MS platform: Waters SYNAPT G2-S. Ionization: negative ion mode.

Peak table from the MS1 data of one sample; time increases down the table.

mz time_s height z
377.193 468 3.5e2 -
322.044 468 2.1e2 -
265.144 469 3.1e3 1
351.179 469 1.4e3 1
328.158 469 8.6e2 1
498.285 469 5.2e2 1
304.156 469 4.0e2 -
200.998 469 3.4e2 -
279.195 469 2.7e2 -
953.429 470 6.2e2 1
311.219 470 5.0e2 -
394.166 470 3.2e2 -
146.961 471 5.1e2 -
309.171 471 3.3e2 -
703.281 471 3.1e2 -
353.031 471 2.9e2 -
333.130 471 2.7e2 -
313.060 471 2.2e2 -
313.236 472 7.8e2 -
347.156 472 6.4e2 -
390.139 474 5.8e2 -
311.221 475 5.1e2 -
254.053 475 2.5e2 -
445.219 475 2.5e2 -
335.184 476 2.2e3 1
412.138 476 2.1e3 1
480.126 476 3.4e2 -
278.914 476 2.4e2 -
444.075 477 6.5e2 1
387.091 477 6.4e2 -
464.101 477 5.4e2 -
474.107 477 4.6e2 -
689.309 477 4.0e2 -
711.296 477 2.6e2 -
402.110 477 2.2e2 -
383.186 477 2.1e2 -
249.083 478 2.6e2 -
631.378 479 1.1e3 -
711.286 479 3.9e2 -
378.005 480 3.2e2 -
